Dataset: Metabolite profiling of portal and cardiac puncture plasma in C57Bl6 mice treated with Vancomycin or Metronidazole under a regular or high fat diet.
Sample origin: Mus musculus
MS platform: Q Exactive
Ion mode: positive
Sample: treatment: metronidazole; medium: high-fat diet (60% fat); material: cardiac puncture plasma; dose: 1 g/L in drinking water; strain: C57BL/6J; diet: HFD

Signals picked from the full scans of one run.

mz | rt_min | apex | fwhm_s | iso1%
140.106 | 0.91 | 2.1e5 | 36 | -
114.091 | 0.91 | 2.3e5 | 2 | -
173.077 | 0.92 | 3.8e5 | 23 | 7
102.127 | 0.92 | 2.6e5 | 2 | -
114.091 | 0.94 | 2.2e5 | 2 | -
102.127 | 0.96 | 2.4e5 | 6 | -
79.021 | 0.97 | 8.9e5 | 2 | 3
168.122 | 0.97 | 3.6e5 | 13 | -
100.075 | 0.97 | 2.2e5 | 24 | -
226.011 | 0.97 | 1.8e5 | 61 | -
177.038 | 0.99 | 3.9e5 | 7 | 8
194.065 | 0.99 | 3.0e5 | 6 | -
163.132 | 1.00 | 8.4e5 | 4 | -
171.148 | 1.00 | 5.6e5 | 4 | -
114.091 | 1.00 | 2.2e5 | 5 | -
266.031 | 1.00 | 2.1e5 | 6 | 10
154.049 | 1.02 | 3.2e5 | 7 | 9
79.021 | 1.03 | 8.5e5 | 19 | -
163.132 | 1.03 | 8.2e5 | 2 | -
211.111 | 1.04 | 4.1e5 | 6 | 15
196.125 | 1.05 | 2.5e5 | 69 | -
250.036 | 1.06 | 1.2e6 | 7 | -
163.132 | 1.06 | 8.3e5 | 14 | -
102.127 | 1.07 | 2.1e5 | 18 | -
151.096 | 1.10 | 1.9e6 | 50 | -
250.986 | 1.10 | 1.4e6 | 16 | -
369.349 | 1.10 | 1.2e6 | 6 | 28
168.122 | 1.10 | 4.3e5 | 25 | -
111.020 | 1.17 | 2.1e5 | 52 | -
473.954 | 1.19 | 1.8e5 | 5 | -
241.002 | 1.19 | 7.7e5 | 7 | -
239.147 | 1.21 | 9.1e5 | 73 | -
130.060 | 1.21 | 5.4e5 | 13 | -
171.148 | 1.22 | 6.3e5 | 14 | -
195.122 | 1.23 | 2.6e6 | 72 | -
144.981 | 1.23 | 2.8e5 | 8 | -
212.148 | 1.23 | 2.0e5 | 70 | -
256.174 | 1.23 | 3.8e5 | 73 | -
171.148 | 1.26 | 5.5e5 | 1 | -
130.060 | 1.27 | 5.5e5 | 1 | -
114.091 | 1.27 | 2.3e5 | 12 | -
171.148 | 1.29 | 5.6e5 | 9 | -
130.060 | 1.29 | 5.6e5 | 2 | -
296.043 | 1.29 | 3.2e5 | 11 | -
173.077 | 1.30 | 2.5e5 | 8 | 7
130.060 | 1.31 | 5.4e5 | 6 | -
85.039 | 1.31 | 2.6e5 | 54 | -
111.020 | 1.33 | 2.1e5 | 7 | -
79.021 | 1.34 | 7.7e5 | 4 | -
217.103 | 1.34 | 2.8e5 | 8 | -
407.840 | 1.38 | 1.8e5 | 7 | -
605.740 | 1.38 | 1.7e5 | 7 | -
409.837 | 1.38 | 2.5e5 | 7 | -
102.127 | 1.38 | 1.7e5 | 9 | -
308.890 | 1.39 | 3.0e5 | 7 | -
314.883 | 1.39 | 2.7e5 | 7 | -
140.106 | 1.39 | 2.5e5 | 29 | -
283.173 | 1.39 | 1.8e5 | 76 | -
312.885 | 1.41 | 8.5e5 | 7 | -
116.984 | 1.41 | 8.3e5 | 8 | -
506.790 | 1.41 | 4.4e5 | 7 | -
504.792 | 1.41 | 2.3e5 | 7 | -
310.887 | 1.42 | 8.8e5 | 7 | -
114.986 | 1.42 | 8.3e5 | 8 | -
508.788 | 1.42 | 4.3e5 | 7 | -
510.786 | 1.42 | 2.1e5 | 7 | -
79.021 | 1.43 | 4.1e5 | 5 | -
86.096 | 1.49 | 2.0e5 | 2 | -
76.844 | 1.50 | 1.9e5 | 2 | -
121.100 | 1.50 | 2.7e5 | 6 | 10
147.116 | 1.51 | 3.3e5 | 7 | -
149.132 | 1.51 | 2.5e5 | 7 | -
79.400 | 1.51 | 1.9e5 | 6 | -
76.732 | 1.51 | 2.9e5 | 6 | -
305.245 | 1.51 | 1.9e5 | 6 | -
666.613 | 1.52 | 1.2e6 | 7 | -
688.597 | 1.52 | 3.4e5 | 7 | -
243.209 | 1.52 | 3.4e5 | 6 | 23
706.607 | 1.52 | 1.8e5 | 6 | -
319.224 | 1.52 | 1.8e5 | 5 | -
367.333 | 1.52 | 4.9e5 | 6 | 32
219.209 | 1.52 | 2.0e5 | 7 | -
610.179 | 1.52 | 5.1e5 | 4 | 58
776.224 | 1.52 | 5.0e5 | 3 | 70
76.733 | 1.52 | 4.9e5 | 6 | -
76.845 | 1.52 | 2.3e5 | 4 | -
698.586 | 1.52 | 1.8e5 | 5 | 39
684.548 | 1.52 | 1.8e5 | 5 | 54
532.436 | 1.53 | 1.0e6 | 4 | -
161.131 | 1.53 | 5.5e5 | 7 | -
135.116 | 1.53 | 3.5e5 | 8 | -
708.505 | 1.53 | 2.6e5 | 4 | 59
684.197 | 1.53 | 2.5e5 | 4 | 68
689.600 | 1.53 | 2.0e5 | 6 | -
664.452 | 1.54 | 2.3e6 | 5 | -
660.551 | 1.54 | 5.5e5 | 5 | 44
636.551 | 1.54 | 4.9e5 | 5 | 40
219.173 | 1.54 | 4.0e5 | 5 | 18
175.147 | 1.54 | 3.9e5 | 6 | -
682.534 | 1.54 | 2.9e5 | 4 | -
